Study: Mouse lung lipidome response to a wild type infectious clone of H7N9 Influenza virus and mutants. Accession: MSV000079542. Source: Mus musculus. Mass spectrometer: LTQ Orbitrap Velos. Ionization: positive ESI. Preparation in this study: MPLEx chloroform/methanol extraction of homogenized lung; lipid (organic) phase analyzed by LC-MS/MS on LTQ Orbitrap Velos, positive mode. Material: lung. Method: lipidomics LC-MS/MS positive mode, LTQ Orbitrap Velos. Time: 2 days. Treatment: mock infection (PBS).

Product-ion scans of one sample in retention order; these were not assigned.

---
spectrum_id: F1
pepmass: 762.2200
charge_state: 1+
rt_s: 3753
mz_array: [507.114, 506.128, 505.156, 504.139, 433.108, 432.086, 431.082, 357.087, 342.993, 284.023, 283.021, 282.049, 281.024, 184.064]
intensity_array: [91.0, 64.4, 96.5, 22.8, 35.2, 30.3, 57.3, 20.4, 20.8, 30.5, 100.0, 57.8, 71.1, 41.2]

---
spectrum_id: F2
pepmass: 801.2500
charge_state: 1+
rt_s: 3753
mz_array: [784.680, 783.790, 782.769, 758.509, 757.620, 756.963, 743.580, 742.654, 741.591, 677.605, 660.684, 659.711, 185.035, 184.059]
intensity_array: [6.6, 40.4, 21.6, 11.8, 11.7, 5.8, 6.2, 9.4, 17.8, 11.0, 61.1, 49.8, 11.0, 100.0]

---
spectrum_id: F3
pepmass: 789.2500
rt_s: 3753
mz_array: [771.870, 770.695, 185.001, 183.985]
intensity_array: [2.6, 13.6, 11.2, 100.0]

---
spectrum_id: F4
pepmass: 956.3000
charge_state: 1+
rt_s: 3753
mz_array: [900.460, 899.458, 844.398, 843.395, 824.427, 823.422, 788.343, 787.333, 768.363, 767.364, 750.360, 732.269, 731.269, 237.081]
intensity_array: [100.0, 52.5, 65.8, 47.5, 8.4, 7.4, 6.7, 7.1, 2.9, 2.9, 3.0, 4.8, 6.6, 2.3]

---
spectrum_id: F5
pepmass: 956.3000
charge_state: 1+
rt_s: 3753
mz_array: [907.975, 907.246, 906.362, 901.346, 900.526, 899.526, 844.515, 843.468, 810.645, 787.366, 684.277, 239.084, 237.991, 237.024]
intensity_array: [2.3, 81.0, 8.8, 5.4, 100.0, 97.3, 3.8, 4.4, 2.3, 2.7, 2.7, 2.6, 2.2, 4.9]

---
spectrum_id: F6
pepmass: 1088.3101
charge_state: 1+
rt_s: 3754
mz_array: [1088.307, 1069.945, 809.903, 448.152, 447.091, 430.203, 375.159, 372.044, 371.164, 357.149, 356.126, 355.138, 342.060, 340.916]
intensity_array: [49.5, 100.0, 24.1, 24.0, 34.4, 23.8, 28.0, 29.4, 39.8, 28.8, 38.6, 29.4, 23.9, 26.2]

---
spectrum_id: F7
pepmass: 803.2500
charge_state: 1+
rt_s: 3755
mz_array: [784.841, 760.611, 759.605, 744.662, 743.580, 679.695, 662.652, 430.123, 414.254, 372.112, 371.168, 355.169, 184.930, 184.044]
intensity_array: [8.8, 48.7, 62.3, 11.9, 9.3, 14.2, 11.8, 8.0, 7.7, 15.6, 15.2, 8.1, 8.5, 100.0]

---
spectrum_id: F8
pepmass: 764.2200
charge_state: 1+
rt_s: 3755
mz_array: [419.033, 363.023, 362.026, 361.027, 303.057, 302.060, 301.059, 299.062, 283.048, 223.080, 185.077, 184.073, 151.042, 149.045]
intensity_array: [9.5, 9.2, 10.5, 12.4, 8.0, 11.1, 20.3, 9.1, 13.5, 8.0, 14.9, 100.0, 14.5, 19.1]

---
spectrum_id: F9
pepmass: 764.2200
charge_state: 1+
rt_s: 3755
mz_array: [509.133, 508.139, 507.164, 506.172, 505.209, 433.095, 432.137, 431.122, 285.056, 284.024, 283.057, 282.064, 281.085, 184.074]
intensity_array: [52.5, 49.2, 100.0, 42.3, 22.4, 42.6, 29.0, 24.8, 45.5, 41.9, 85.1, 30.0, 30.1, 50.8]

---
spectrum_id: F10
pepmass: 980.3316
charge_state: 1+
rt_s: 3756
mz_array: [963.924, 962.935, 922.613, 921.844, 904.301, 896.730, 836.667, 835.727, 504.244, 503.170, 430.238, 428.995, 341.087, 281.131]
intensity_array: [8.1, 6.4, 4.8, 5.2, 9.2, 6.0, 6.6, 100.0, 6.5, 5.9, 5.0, 8.1, 3.9, 8.4]

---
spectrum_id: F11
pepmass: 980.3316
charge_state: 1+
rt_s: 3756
mz_array: [963.483, 962.750, 903.459, 895.731, 835.658, 833.748, 776.620, 600.563, 503.187, 429.103, 403.398, 355.156, 341.072, 281.070]
intensity_array: [26.0, 66.5, 42.0, 23.0, 30.8, 24.2, 20.2, 35.9, 98.3, 100.0, 21.8, 33.7, 37.9, 80.1]

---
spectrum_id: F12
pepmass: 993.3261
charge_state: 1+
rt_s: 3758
mz_array: [975.744, 974.827, 949.823, 935.706, 934.952, 933.557, 917.810, 869.667, 863.880, 811.746, 810.680, 785.898, 615.404, 389.314]
intensity_array: [100.0, 33.3, 19.2, 18.0, 30.9, 59.4, 22.7, 40.6, 13.7, 21.8, 28.3, 13.1, 16.9, 14.5]

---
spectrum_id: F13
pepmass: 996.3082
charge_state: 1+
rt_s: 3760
mz_array: [978.195, 933.934, 836.758, 519.134, 503.217, 445.192, 429.158, 371.169, 355.151, 341.063, 325.057, 281.071, 267.041, 251.009]
intensity_array: [20.9, 5.7, 6.2, 20.3, 15.1, 83.3, 54.9, 100.0, 68.1, 41.6, 7.4, 19.8, 20.3, 11.1]

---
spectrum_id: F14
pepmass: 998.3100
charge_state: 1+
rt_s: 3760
mz_array: [980.271, 836.807, 835.735, 447.094, 446.181, 445.248, 429.265, 373.145, 372.152, 371.135, 357.167, 355.001, 340.995, 266.978]
intensity_array: [33.8, 100.0, 90.9, 39.0, 31.1, 48.0, 34.6, 45.7, 31.7, 73.1, 29.3, 47.8, 45.4, 30.5]

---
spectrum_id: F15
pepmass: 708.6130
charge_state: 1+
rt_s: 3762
mz_array: [663.455, 607.392, 551.328, 495.266, 439.201, 185.077, 184.074]
intensity_array: [16.0, 70.5, 100.0, 57.5, 3.7, 3.0, 11.1]

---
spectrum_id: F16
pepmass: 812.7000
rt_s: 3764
mz_array: [795.693, 794.755, 754.733, 753.692, 752.631, 725.667, 671.714, 650.570, 632.768, 628.618, 627.544, 605.702, 208.077, 184.001]
intensity_array: [7.4, 100.0, 2.9, 21.2, 5.7, 3.7, 2.7, 4.7, 13.7, 2.6, 48.0, 3.6, 3.0, 35.6]

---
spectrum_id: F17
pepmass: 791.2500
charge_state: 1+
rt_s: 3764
mz_array: [649.515, 186.078, 185.077, 184.073, 125.000]
intensity_array: [2.9, 10.4, 21.8, 100.0, 2.7]

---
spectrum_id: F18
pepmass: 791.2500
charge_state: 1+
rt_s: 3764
mz_array: [773.730, 772.695, 748.681, 747.497, 731.595, 727.754, 650.589, 649.590, 607.517, 606.568, 605.581, 185.971, 184.972, 183.980]
intensity_array: [12.1, 19.0, 5.8, 19.1, 4.7, 5.0, 7.9, 12.9, 3.5, 15.5, 49.2, 16.2, 33.2, 100.0]

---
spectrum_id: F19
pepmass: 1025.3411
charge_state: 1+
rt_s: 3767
mz_array: [1008.836, 1007.926, 966.429, 937.910, 936.768, 886.984, 836.464, 809.800, 717.657, 428.705, 418.713, 415.279, 371.144, 357.133]
intensity_array: [100.0, 88.7, 17.7, 26.0, 23.6, 18.6, 23.2, 31.2, 17.9, 17.8, 18.8, 21.9, 46.8, 19.3]

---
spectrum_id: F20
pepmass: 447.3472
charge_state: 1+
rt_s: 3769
mz_array: [431.059, 307.163, 289.075, 149.005, 141.072, 99.105, 85.115]
intensity_array: [5.6, 34.0, 100.0, 5.7, 71.3, 16.5, 16.4]

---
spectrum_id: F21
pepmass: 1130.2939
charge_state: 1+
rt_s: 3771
mz_array: [520.101, 503.138, 446.081, 445.110, 430.022, 429.138, 372.042, 371.057, 356.001, 355.101, 342.034, 340.991, 280.999, 267.017]
intensity_array: [25.7, 23.0, 59.3, 89.1, 36.3, 58.3, 64.9, 96.6, 54.9, 100.0, 27.0, 52.3, 32.0, 30.1]

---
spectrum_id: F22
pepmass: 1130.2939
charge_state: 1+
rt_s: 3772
mz_array: [1111.938, 519.125, 503.065, 445.055, 429.076, 415.094, 371.038, 355.049, 340.993, 327.005, 324.952, 281.004, 266.933, 250.914]
intensity_array: [7.4, 20.0, 17.7, 86.8, 64.8, 7.6, 82.2, 100.0, 51.0, 4.6, 16.2, 23.4, 26.6, 7.3]

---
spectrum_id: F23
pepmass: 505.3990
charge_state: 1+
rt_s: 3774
mz_array: [497.024, 489.142, 488.409, 487.393, 469.470, 460.352, 447.378, 417.029, 343.025, 283.859, 283.006, 281.951, 280.970, 223.107]
intensity_array: [17.9, 23.4, 21.0, 100.0, 13.2, 52.4, 18.0, 51.2, 12.1, 10.8, 87.5, 33.7, 70.7, 13.4]

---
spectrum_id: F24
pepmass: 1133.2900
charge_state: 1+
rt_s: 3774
mz_array: [447.131, 446.116, 445.071, 431.053, 430.068, 429.064, 373.022, 372.027, 371.049, 357.034, 356.053, 355.021, 341.051, 280.948]
intensity_array: [49.4, 51.4, 56.2, 57.7, 43.0, 40.4, 56.0, 55.9, 83.4, 63.4, 61.6, 100.0, 65.1, 38.9]

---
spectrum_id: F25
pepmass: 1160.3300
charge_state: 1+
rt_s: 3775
mz_array: [1125.371, 1111.293, 1110.441, 1095.460, 577.125, 503.079, 445.072, 429.067, 371.099, 355.061, 341.074, 325.056, 281.062, 267.025]
intensity_array: [38.8, 100.0, 22.8, 5.4, 8.5, 32.4, 14.1, 84.1, 11.5, 63.9, 23.7, 5.0, 16.3, 8.0]

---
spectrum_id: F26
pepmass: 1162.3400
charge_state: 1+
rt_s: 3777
mz_array: [1127.276, 1113.164, 1111.644, 505.080, 504.080, 503.100, 431.047, 430.054, 429.049, 357.024, 356.000, 355.010, 340.946, 280.943]
intensity_array: [32.4, 100.0, 7.2, 7.8, 7.9, 9.5, 19.4, 19.0, 34.2, 10.0, 13.9, 29.1, 8.6, 8.9]

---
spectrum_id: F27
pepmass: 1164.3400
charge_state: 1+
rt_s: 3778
mz_array: [1129.340, 1115.253, 1114.336, 505.132, 432.169, 431.082, 430.141, 429.138, 358.074, 357.022, 356.051, 355.042, 341.104, 281.098]
intensity_array: [48.7, 100.0, 31.4, 12.2, 13.8, 27.8, 18.4, 16.5, 11.7, 19.4, 14.1, 23.9, 8.2, 8.0]

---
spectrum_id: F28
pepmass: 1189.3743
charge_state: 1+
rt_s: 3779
mz_array: [1127.445, 1113.373, 505.123, 504.153, 503.073, 445.149, 431.081, 430.148, 429.056, 357.141, 356.079, 355.159, 341.044, 281.024]
intensity_array: [52.0, 90.9, 29.2, 29.2, 30.5, 26.0, 46.9, 72.1, 100.0, 47.5, 38.9, 94.8, 34.7, 38.6]

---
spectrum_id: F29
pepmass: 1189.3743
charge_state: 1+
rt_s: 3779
mz_array: [1126.167, 1112.298, 1111.454, 504.205, 503.117, 446.221, 430.179, 429.131, 371.165, 356.085, 355.011, 340.992, 281.137, 267.036]
intensity_array: [27.8, 54.0, 10.7, 28.5, 21.1, 9.1, 55.5, 100.0, 14.4, 39.6, 69.8, 37.9, 32.9, 14.9]

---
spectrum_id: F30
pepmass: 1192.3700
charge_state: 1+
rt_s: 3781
mz_array: [1129.341, 1115.355, 505.427, 432.041, 431.041, 430.090, 429.068, 357.123, 356.069, 355.130, 343.107, 341.049, 282.971, 281.034]
intensity_array: [60.6, 100.0, 31.4, 28.2, 67.1, 54.6, 35.6, 49.0, 52.1, 65.6, 24.1, 23.3, 25.2, 24.5]

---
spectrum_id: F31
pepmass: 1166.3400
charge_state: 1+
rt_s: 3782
mz_array: [975.425, 936.552, 901.729, 783.304, 629.787, 626.969, 610.097, 510.781, 276.236, 238.153, 228.180, 150.908, 132.107, 91.034]
intensity_array: [72.2, 84.0, 76.5, 85.1, 76.2, 86.8, 100.0, 72.9, 67.5, 85.1, 78.4, 70.3, 72.2, 76.9]

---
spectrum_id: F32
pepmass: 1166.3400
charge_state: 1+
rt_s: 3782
mz_array: [1131.385, 1117.412, 1116.682, 1115.849, 433.189, 432.217, 431.226, 430.317, 429.146, 358.109, 357.157, 356.171, 355.095, 267.089]
intensity_array: [48.1, 100.0, 24.8, 10.3, 11.3, 10.6, 19.5, 10.4, 6.9, 13.7, 19.4, 6.5, 8.7, 7.8]

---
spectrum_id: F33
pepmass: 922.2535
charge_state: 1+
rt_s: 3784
mz_array: [607.160, 533.142, 503.174, 459.190, 445.068, 429.071, 385.163, 371.099, 355.089, 341.087, 311.073, 266.980, 236.990, 206.956]
intensity_array: [7.0, 5.4, 3.9, 7.6, 10.6, 9.5, 7.6, 11.3, 9.4, 6.5, 16.4, 4.0, 100.0, 6.7]

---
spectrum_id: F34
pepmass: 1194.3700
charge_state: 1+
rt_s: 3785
mz_array: [1131.373, 1117.260, 1115.467, 506.204, 505.097, 433.037, 432.100, 431.208, 430.188, 429.235, 357.042, 356.144, 355.165, 343.064]
intensity_array: [58.3, 100.0, 45.1, 33.8, 48.5, 34.6, 83.4, 49.9, 95.4, 60.3, 79.4, 35.3, 28.8, 35.3]

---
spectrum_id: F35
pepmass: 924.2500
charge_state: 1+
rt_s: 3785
mz_array: [896.227, 802.994, 758.616, 643.303, 352.801, 343.122, 324.829, 311.097, 265.945, 239.076, 238.081, 237.079, 108.983, 106.848]
intensity_array: [4.2, 4.7, 3.6, 4.3, 3.8, 3.8, 3.7, 5.3, 3.7, 20.9, 21.9, 100.0, 3.6, 4.7]

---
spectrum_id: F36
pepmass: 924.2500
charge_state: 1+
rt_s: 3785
mz_array: [447.174, 445.156, 431.133, 373.169, 371.177, 355.179, 313.065, 312.165, 311.130, 281.089, 239.007, 238.041, 237.034, 207.052]
intensity_array: [6.9, 6.1, 6.5, 6.1, 7.6, 7.4, 8.3, 7.6, 15.5, 6.5, 30.1, 30.5, 100.0, 7.6]

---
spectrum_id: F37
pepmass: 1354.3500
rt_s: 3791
mz_array: [1354.336, 1346.034, 1336.258, 1294.820, 1242.005, 1078.198, 1075.918, 880.960, 816.107, 711.559, 489.185, 461.020, 354.938, 341.091]
intensity_array: [100.0, 19.6, 37.9, 39.4, 15.6, 10.1, 11.2, 12.8, 15.1, 10.9, 14.1, 20.2, 14.8, 10.5]

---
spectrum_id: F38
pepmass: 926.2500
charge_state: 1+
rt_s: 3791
mz_array: [908.875, 908.056, 867.840, 866.606, 373.135, 372.125, 357.117, 313.108, 312.081, 311.174, 240.153, 239.054, 238.050, 237.033]
intensity_array: [9.3, 16.3, 9.6, 33.5, 10.0, 15.0, 11.3, 10.9, 11.4, 13.8, 10.3, 66.8, 50.4, 100.0]

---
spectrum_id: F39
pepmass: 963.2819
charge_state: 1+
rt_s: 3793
mz_array: [945.822, 945.175, 927.669, 903.726, 902.854, 901.120, 899.955, 889.621, 888.733, 878.538, 853.823, 811.614, 809.657, 801.700]
intensity_array: [96.6, 100.0, 56.3, 44.6, 28.5, 29.7, 19.7, 27.5, 19.8, 73.4, 21.2, 21.0, 26.9, 20.4]

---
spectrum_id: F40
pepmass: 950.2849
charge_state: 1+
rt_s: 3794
mz_array: [933.754, 932.681, 931.914, 915.007, 913.995, 891.826, 890.539, 865.675, 858.886, 812.052, 810.770, 728.938, 389.276, 305.113]
intensity_array: [23.0, 57.9, 93.5, 16.4, 17.3, 32.8, 26.8, 20.7, 23.1, 14.6, 100.0, 15.7, 15.9, 14.3]

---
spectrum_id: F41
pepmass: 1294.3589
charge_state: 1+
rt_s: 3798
mz_array: [1277.036, 1265.463, 1260.464, 1253.443, 1249.960, 1237.790, 1235.982, 1224.320, 1043.058, 982.000, 836.510, 773.877, 504.983, 341.189]
intensity_array: [20.1, 35.0, 100.0, 23.1, 19.1, 19.8, 61.6, 31.6, 20.2, 24.6, 29.1, 20.1, 23.8, 22.0]

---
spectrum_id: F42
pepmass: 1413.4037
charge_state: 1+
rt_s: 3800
mz_array: [1398.266, 1396.115, 1354.009, 1336.045, 1281.655, 1210.005, 1192.433, 1168.368, 982.534, 979.478, 875.529, 812.696, 600.599, 520.091]
intensity_array: [100.0, 48.8, 75.6, 45.4, 33.0, 25.4, 33.9, 40.1, 30.1, 48.7, 30.5, 31.8, 72.2, 38.9]

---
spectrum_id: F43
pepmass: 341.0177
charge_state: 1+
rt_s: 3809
mz_array: [341.018, 324.987, 91.057]
intensity_array: [100.0, 76.6, 3.0]

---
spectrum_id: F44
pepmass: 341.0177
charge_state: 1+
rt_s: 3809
mz_array: [326.029, 325.005, 323.247, 322.269, 309.252, 299.257, 295.296, 281.255, 277.331, 212.223, 209.258, 137.122, 123.158, 73.073]
intensity_array: [61.2, 100.0, 25.5, 5.0, 3.8, 7.7, 7.7, 4.5, 4.7, 6.2, 5.6, 3.3, 3.1, 5.9]

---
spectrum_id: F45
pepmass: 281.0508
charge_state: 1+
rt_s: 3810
mz_array: [281.052, 268.004, 266.999, 266.018, 265.020, 174.880]
intensity_array: [100.0, 0.7, 3.0, 1.8, 13.5, 0.5]

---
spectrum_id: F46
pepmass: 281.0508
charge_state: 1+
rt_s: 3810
mz_array: [264.092, 263.259, 262.234, 225.250, 223.209, 191.230, 189.151, 169.205, 167.187, 151.147, 137.063, 129.138, 125.098, 121.147]
intensity_array: [5.2, 100.0, 6.4, 5.2, 13.8, 7.0, 8.8, 4.2, 5.0, 5.8, 5.1, 4.1, 5.0, 8.0]

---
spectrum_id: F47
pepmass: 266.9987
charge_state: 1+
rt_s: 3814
mz_array: [249.139, 239.098, 231.221, 225.103, 211.046, 208.155, 207.153, 203.215, 191.140, 178.972, 169.131, 141.145, 123.081, 121.151]
intensity_array: [100.0, 11.0, 13.2, 19.3, 28.4, 12.9, 9.6, 9.9, 5.3, 8.6, 17.0, 4.8, 14.3, 6.7]

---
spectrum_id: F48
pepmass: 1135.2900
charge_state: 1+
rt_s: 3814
mz_array: [1077.664, 820.186, 766.987, 760.971, 719.783, 440.031, 360.034, 359.026, 357.067, 356.072, 355.071, 285.007, 229.745, 188.813]
intensity_array: [36.2, 38.6, 37.6, 35.0, 36.9, 36.0, 57.0, 47.7, 53.4, 71.4, 100.0, 91.4, 38.8, 33.3]

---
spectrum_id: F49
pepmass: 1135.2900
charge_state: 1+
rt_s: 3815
mz_array: [1135.302, 448.098, 447.132, 446.197, 431.199, 374.146, 373.068, 372.119, 371.089, 358.100, 357.100, 356.043, 355.102, 343.001]
intensity_array: [100.0, 9.4, 11.0, 7.0, 7.8, 7.8, 13.5, 10.6, 10.8, 9.1, 11.7, 9.5, 12.3, 11.0]

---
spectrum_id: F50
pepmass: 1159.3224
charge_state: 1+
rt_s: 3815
mz_array: [1124.073, 996.937, 446.235, 445.088, 430.166, 429.116, 372.019, 371.094, 356.123, 355.138, 342.051, 341.035, 281.131, 266.968]
intensity_array: [28.2, 24.2, 55.1, 100.0, 29.8, 57.4, 51.7, 98.7, 54.5, 98.2, 23.8, 58.0, 25.6, 22.5]

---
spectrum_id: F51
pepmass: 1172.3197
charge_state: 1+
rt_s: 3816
mz_array: [1157.003, 1155.904, 1139.260, 1092.709, 1058.959, 1058.120, 997.893, 973.563, 923.764, 856.622, 762.777, 614.169, 560.613, 429.082]
intensity_array: [51.3, 61.8, 71.2, 25.6, 35.3, 27.2, 34.0, 22.9, 21.5, 22.6, 20.4, 21.1, 35.0, 100.0]

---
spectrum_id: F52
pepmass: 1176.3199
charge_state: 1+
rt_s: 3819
mz_array: [1159.191, 1158.322, 1131.302, 1105.947, 1014.782, 946.527, 922.816, 901.704, 861.223, 835.688, 809.704, 599.922, 431.272, 355.181]
intensity_array: [99.1, 100.0, 33.7, 30.5, 39.7, 29.0, 60.6, 39.9, 30.1, 72.4, 39.9, 51.7, 44.5, 33.4]

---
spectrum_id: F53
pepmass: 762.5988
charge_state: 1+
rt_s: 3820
mz_array: [744.696, 717.675, 663.452, 638.547, 621.667, 577.538, 507.171, 506.126, 505.186, 283.019, 185.025, 183.965]
intensity_array: [3.0, 5.0, 14.5, 2.2, 9.4, 9.1, 3.0, 2.3, 2.8, 3.2, 2.4, 100.0]

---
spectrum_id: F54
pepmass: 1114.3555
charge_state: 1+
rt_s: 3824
mz_array: [1098.151, 1097.353, 1055.360, 1038.311, 811.581, 809.635, 577.755, 504.235, 503.250, 446.259, 430.097, 429.232, 415.105, 356.189]
intensity_array: [67.3, 100.0, 86.9, 78.0, 37.8, 30.8, 33.0, 64.1, 87.5, 33.2, 98.4, 58.4, 31.5, 36.5]

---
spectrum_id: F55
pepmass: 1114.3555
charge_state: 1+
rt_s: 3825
mz_array: [1096.932, 1095.932, 1069.758, 1054.969, 1054.134, 1053.203, 984.186, 835.776, 577.056, 503.248, 429.070, 371.145, 355.159, 280.971]
intensity_array: [52.1, 100.0, 29.7, 35.8, 69.7, 23.6, 23.3, 38.0, 39.7, 25.5, 69.1, 25.9, 78.6, 35.6]

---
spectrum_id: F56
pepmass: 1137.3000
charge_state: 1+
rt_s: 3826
mz_array: [1122.227, 1121.214, 1079.191, 1076.498, 967.912, 636.496, 608.599, 349.156, 267.104, 216.929, 200.246, 193.084]
intensity_array: [100.0, 73.7, 69.9, 80.9, 61.4, 62.7, 73.3, 59.7, 68.4, 77.3, 75.5, 60.2]

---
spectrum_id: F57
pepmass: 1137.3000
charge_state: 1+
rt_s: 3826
mz_array: [1118.942, 449.067, 448.155, 447.112, 433.128, 432.146, 374.062, 373.125, 357.067]
intensity_array: [77.3, 69.7, 100.0, 99.2, 63.0, 62.6, 76.0, 95.2, 81.3]

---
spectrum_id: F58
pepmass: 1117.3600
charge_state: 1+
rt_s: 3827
mz_array: [1099.924, 1099.114, 1040.206, 837.806, 835.811, 809.742, 638.121, 580.092, 489.993, 430.038, 429.030, 371.130, 356.021, 355.014]
intensity_array: [100.0, 56.3, 32.5, 25.6, 33.6, 28.8, 29.1, 25.7, 23.7, 25.7, 31.0, 27.0, 25.3, 45.5]

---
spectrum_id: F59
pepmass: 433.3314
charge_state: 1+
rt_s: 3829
mz_array: [415.324, 345.026, 342.967, 322.878, 320.851, 307.163, 293.092, 289.116, 275.047, 148.930, 141.019, 127.054, 99.076, 85.087]
intensity_array: [15.8, 22.5, 6.8, 26.8, 39.7, 22.7, 21.0, 100.0, 94.7, 16.1, 59.8, 54.9, 15.2, 27.6]

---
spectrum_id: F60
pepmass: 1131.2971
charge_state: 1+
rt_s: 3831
mz_array: [447.243, 446.111, 445.070, 431.192, 430.153, 429.053, 373.154, 372.156, 371.149, 357.048, 356.113, 355.102, 340.983, 267.011]
intensity_array: [39.0, 26.8, 100.0, 23.7, 30.9, 60.7, 31.2, 49.9, 83.1, 31.2, 48.4, 93.4, 49.4, 34.0]

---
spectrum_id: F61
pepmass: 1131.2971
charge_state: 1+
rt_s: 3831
mz_array: [519.214, 446.154, 445.137, 430.143, 429.090, 372.115, 371.111, 356.156, 355.086, 342.099, 341.086, 325.166, 281.002, 267.017]
intensity_array: [20.0, 35.3, 67.0, 31.0, 62.2, 36.8, 100.0, 45.5, 73.9, 28.6, 40.2, 16.5, 19.6, 25.0]

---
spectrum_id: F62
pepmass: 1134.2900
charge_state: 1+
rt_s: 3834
mz_array: [447.230, 446.053, 445.115, 431.198, 429.186, 374.175, 373.060, 372.143, 371.166, 358.100, 357.077, 356.016, 355.179, 340.982]
intensity_array: [73.1, 64.2, 70.8, 42.8, 45.5, 44.9, 83.4, 73.2, 100.0, 39.3, 94.3, 74.6, 84.1, 35.3]

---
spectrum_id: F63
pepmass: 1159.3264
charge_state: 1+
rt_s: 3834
mz_array: [1144.318, 1143.307, 1112.332, 1101.071, 867.859, 715.690, 520.118, 503.233, 446.219, 445.203, 429.014, 372.136, 371.179, 355.106]
intensity_array: [29.7, 31.7, 100.0, 46.0, 38.9, 37.5, 33.5, 34.3, 48.6, 43.8, 33.3, 67.2, 39.7, 56.2]

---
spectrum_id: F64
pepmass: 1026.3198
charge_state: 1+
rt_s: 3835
mz_array: [977.320, 976.705, 755.204, 681.204, 311.082, 237.011]
intensity_array: [100.0, 15.7, 5.9, 2.8, 2.2, 11.0]

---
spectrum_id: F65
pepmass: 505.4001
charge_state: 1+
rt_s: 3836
mz_array: [496.785, 489.085, 488.354, 487.451, 469.463, 460.350, 459.449, 447.108, 445.434, 417.093, 343.066, 283.053, 282.055, 281.013]
intensity_array: [10.0, 18.5, 19.3, 100.0, 9.6, 25.1, 16.8, 16.5, 12.8, 31.4, 15.6, 51.2, 25.9, 29.8]

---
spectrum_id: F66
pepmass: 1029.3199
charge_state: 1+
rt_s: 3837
mz_array: [978.334, 764.434, 703.335, 490.386, 438.434, 350.957, 327.259, 240.079, 239.076, 238.080, 237.079, 216.816, 163.062, 149.045]
intensity_array: [2.4, 2.6, 2.7, 2.9, 2.7, 2.4, 2.9, 4.4, 23.8, 36.5, 100.0, 2.8, 5.7, 4.8]

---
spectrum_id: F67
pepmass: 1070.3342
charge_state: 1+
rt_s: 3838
mz_array: [1052.109, 519.242, 503.097, 445.112, 429.112, 415.030, 371.077, 355.072, 341.039, 326.991, 325.109, 281.030, 267.051, 250.918]
intensity_array: [18.6, 23.3, 24.8, 83.1, 69.6, 11.6, 97.5, 100.0, 56.2, 8.5, 16.3, 37.0, 31.9, 26.7]

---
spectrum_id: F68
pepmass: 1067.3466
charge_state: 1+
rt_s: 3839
mz_array: [1050.027, 1049.125, 1011.603, 1007.806, 982.788, 979.951, 837.672, 836.763, 835.491, 810.849, 758.688, 757.633, 635.505, 430.299]
intensity_array: [90.9, 64.0, 100.0, 61.0, 28.5, 21.8, 32.2, 17.8, 21.7, 22.3, 30.4, 33.0, 24.3, 22.8]

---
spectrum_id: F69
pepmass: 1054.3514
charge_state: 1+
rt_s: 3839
mz_array: [1037.111, 1036.139, 994.660, 993.977, 977.367, 953.567, 577.234, 503.059, 429.176, 403.245, 402.431, 355.065, 340.922, 280.974]
intensity_array: [54.9, 75.6, 25.7, 38.7, 100.0, 20.9, 16.3, 39.0, 49.2, 19.7, 16.1, 75.1, 29.0, 41.1]

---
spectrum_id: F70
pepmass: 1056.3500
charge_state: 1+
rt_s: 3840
mz_array: [1039.121, 1037.945, 995.915, 982.890, 979.382, 883.995, 836.805, 835.828, 445.130, 429.043, 371.072, 355.840, 355.071, 341.033]
intensity_array: [53.7, 56.1, 32.4, 19.2, 100.0, 19.7, 22.1, 26.1, 29.3, 43.5, 20.3, 29.4, 93.8, 37.3]

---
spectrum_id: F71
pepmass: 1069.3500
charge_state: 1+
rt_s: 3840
mz_array: [1052.795, 1052.132, 1051.100, 1024.160, 1013.929, 1012.736, 1011.054, 1010.065, 1008.901, 980.677, 924.389, 867.951, 742.757, 713.825]
intensity_array: [52.2, 79.1, 100.0, 74.5, 65.2, 49.0, 55.1, 79.8, 57.9, 71.6, 48.6, 49.1, 42.3, 43.6]

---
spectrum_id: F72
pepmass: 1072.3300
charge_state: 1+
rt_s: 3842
mz_array: [447.124, 446.207, 445.172, 431.148, 430.114, 429.157, 373.008, 371.035, 357.052, 354.993, 342.964, 340.957, 281.067, 267.022]
intensity_array: [36.9, 26.7, 78.0, 36.2, 38.0, 35.5, 42.2, 100.0, 42.1, 84.8, 30.7, 59.9, 37.1, 29.2]

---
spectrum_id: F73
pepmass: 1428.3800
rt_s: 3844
mz_array: [1410.439, 1396.007, 1384.939, 1361.934, 1273.911, 957.890, 949.968, 851.703, 637.101, 604.363, 577.844, 489.039, 445.144, 355.044]
intensity_array: [100.0, 35.4, 31.1, 50.5, 34.1, 40.6, 54.2, 72.5, 94.1, 39.0, 37.3, 52.6, 62.3, 32.1]

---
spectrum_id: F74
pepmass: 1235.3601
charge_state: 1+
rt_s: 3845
mz_array: [1218.113, 1201.358, 1192.030, 1187.455, 1074.018, 1063.380, 1017.920, 729.032, 679.521, 604.566, 504.265, 430.136, 429.168, 340.939]
intensity_array: [35.5, 33.4, 30.7, 100.0, 24.4, 42.3, 24.3, 23.9, 27.4, 32.2, 26.5, 26.4, 34.4, 25.1]

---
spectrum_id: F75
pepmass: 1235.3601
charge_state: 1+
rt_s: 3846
mz_array: [1200.087, 1186.317, 1174.998, 1085.824, 981.486, 975.695, 874.333, 535.128, 504.133, 487.194, 445.127, 429.240, 355.247, 281.118]
intensity_array: [38.5, 100.0, 29.1, 23.0, 38.6, 30.0, 20.8, 27.9, 39.3, 20.6, 32.7, 41.5, 24.0, 35.2]

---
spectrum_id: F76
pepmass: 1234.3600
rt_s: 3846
mz_array: [1199.525, 1185.214, 1165.293, 1139.302, 977.477, 855.934, 699.287, 624.411, 548.218, 445.042, 429.111, 355.133, 341.999, 324.876]
intensity_array: [100.0, 84.0, 25.4, 32.8, 20.4, 20.5, 20.0, 21.6, 27.8, 27.3, 36.7, 57.2, 29.5, 23.3]

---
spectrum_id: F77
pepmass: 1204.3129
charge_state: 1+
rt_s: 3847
mz_array: [1196.223, 1127.873, 1005.702, 647.343, 446.201, 445.042, 430.173, 429.132, 371.088, 355.981, 355.133, 341.036, 326.097, 281.009]
intensity_array: [17.2, 12.8, 12.6, 14.8, 21.8, 38.5, 36.0, 29.9, 36.4, 17.0, 100.0, 38.8, 15.9, 21.5]

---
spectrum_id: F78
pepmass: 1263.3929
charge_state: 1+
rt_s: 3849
mz_array: [1246.360, 1201.424, 1187.143, 769.412, 519.210, 505.141, 504.128, 503.287, 431.157, 429.120, 357.091, 356.124, 355.141, 341.064]
intensity_array: [28.1, 100.0, 27.3, 22.1, 21.8, 31.8, 50.3, 30.3, 28.5, 28.8, 19.8, 36.8, 88.5, 30.4]

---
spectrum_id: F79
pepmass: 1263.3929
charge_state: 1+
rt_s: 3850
mz_array: [1200.439, 1186.310, 1185.425, 504.287, 503.237, 445.201, 430.020, 429.107, 371.174, 355.121, 342.175, 341.102, 325.037, 281.092]
intensity_array: [33.5, 21.6, 14.6, 12.3, 18.1, 19.3, 38.7, 100.0, 10.5, 69.9, 13.3, 41.0, 21.6, 12.4]

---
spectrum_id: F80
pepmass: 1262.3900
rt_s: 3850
mz_array: [1232.043, 1230.478, 1199.112, 1185.330, 519.279, 503.167, 445.316, 429.098, 371.198, 355.071, 340.978, 326.950, 325.098, 281.006]
intensity_array: [12.8, 7.9, 32.6, 36.9, 11.8, 75.0, 9.5, 100.0, 14.3, 81.7, 33.7, 7.9, 11.5, 42.5]

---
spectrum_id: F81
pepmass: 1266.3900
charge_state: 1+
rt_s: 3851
mz_array: [1203.487, 1189.537, 505.167, 504.211, 503.510, 447.129, 432.027, 430.054, 429.122, 357.122, 355.015, 342.054, 340.965, 282.144]
intensity_array: [100.0, 55.8, 41.1, 99.1, 53.2, 51.3, 56.6, 45.0, 43.4, 61.2, 97.4, 44.7, 54.2, 43.6]

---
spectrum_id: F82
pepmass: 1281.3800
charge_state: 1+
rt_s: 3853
mz_array: [1236.172, 1193.935, 1180.141, 1165.210, 1157.947, 1136.316, 1054.079, 999.152, 995.172, 799.971, 740.784, 577.666, 357.069, 311.979]
intensity_array: [93.1, 36.4, 76.0, 63.0, 42.1, 35.9, 56.3, 100.0, 69.1, 88.9, 50.6, 44.2, 41.3, 43.8]

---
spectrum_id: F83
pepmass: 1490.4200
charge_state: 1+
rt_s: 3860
mz_array: [1474.409, 1472.257, 1342.414, 1312.081, 1298.201, 1210.679, 1191.175, 1122.167, 1101.277, 899.537, 891.598, 889.612, 875.652, 778.715]
intensity_array: [100.0, 35.1, 56.3, 28.2, 17.0, 34.7, 20.4, 19.2, 32.3, 36.6, 18.6, 37.8, 18.8, 20.1]

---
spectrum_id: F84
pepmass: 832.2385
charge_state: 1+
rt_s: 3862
mz_array: [415.038, 400.986, 359.029, 355.071, 344.977, 341.019, 299.062, 285.010, 281.052, 239.095, 225.043, 221.085, 167.056, 149.045]
intensity_array: [22.1, 9.5, 26.0, 100.0, 9.9, 15.4, 46.4, 24.9, 34.9, 20.6, 18.7, 42.1, 7.1, 34.1]

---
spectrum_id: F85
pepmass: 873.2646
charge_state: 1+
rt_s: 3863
mz_array: [855.814, 854.980, 837.950, 814.853, 813.623, 811.990, 784.955, 774.792, 771.869, 661.514, 617.490, 615.578, 599.760, 559.418]
intensity_array: [42.2, 64.4, 32.1, 100.0, 75.6, 29.8, 20.7, 29.7, 19.3, 26.3, 25.5, 21.6, 28.9, 17.2]

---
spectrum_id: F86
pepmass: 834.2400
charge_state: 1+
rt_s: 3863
mz_array: [417.036, 359.029, 357.068, 356.071, 355.071, 301.059, 300.063, 299.062, 285.010, 281.052, 239.095, 225.043, 221.085, 149.045]
intensity_array: [20.1, 25.7, 69.4, 48.7, 100.0, 21.4, 21.9, 52.6, 31.7, 43.6, 29.8, 29.0, 59.8, 60.1]

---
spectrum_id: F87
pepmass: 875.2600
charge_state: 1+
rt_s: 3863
mz_array: [857.844, 856.823, 839.954, 832.729, 831.734, 774.668, 751.756, 734.649, 733.679, 727.523, 712.520, 695.204, 636.668, 506.459]
intensity_array: [10.5, 10.6, 15.4, 100.0, 95.6, 8.5, 21.9, 86.1, 97.8, 8.4, 10.4, 8.3, 8.5, 9.1]

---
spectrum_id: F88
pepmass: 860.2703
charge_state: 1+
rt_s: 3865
mz_array: [843.087, 841.852, 816.794, 801.608, 773.698, 772.512, 677.629, 675.608, 674.662, 503.303, 502.584, 355.066, 281.071, 184.064]
intensity_array: [23.0, 29.1, 19.6, 89.0, 35.4, 43.9, 22.8, 39.2, 48.9, 32.1, 22.5, 100.0, 32.3, 20.0]

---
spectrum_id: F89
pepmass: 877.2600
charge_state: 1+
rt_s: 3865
mz_array: [861.181, 859.756, 849.717, 841.579, 833.658, 817.785, 816.698, 736.777, 735.788, 445.269, 430.196, 429.063, 356.092, 355.124]
intensity_array: [14.9, 15.3, 19.1, 12.8, 45.4, 21.6, 12.6, 100.0, 68.4, 13.2, 13.0, 25.8, 25.2, 31.5]

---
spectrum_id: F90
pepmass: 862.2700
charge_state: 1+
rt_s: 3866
mz_array: [844.896, 843.924, 817.306, 803.654, 802.721, 785.034, 775.685, 679.788, 677.558, 655.598, 589.550, 575.495, 357.071, 355.061]
intensity_array: [11.2, 35.1, 15.1, 62.6, 100.0, 11.3, 11.2, 16.2, 33.1, 22.1, 20.2, 14.6, 11.6, 21.2]

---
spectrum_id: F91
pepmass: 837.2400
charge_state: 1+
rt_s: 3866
mz_array: [777.597, 654.613, 653.605, 359.065, 358.068, 357.068, 356.071, 355.070, 301.059, 300.063, 283.048, 222.085, 221.085, 149.045]
intensity_array: [34.7, 40.3, 100.0, 28.3, 70.3, 97.2, 56.4, 40.2, 42.5, 30.2, 28.8, 28.4, 42.9, 52.6]
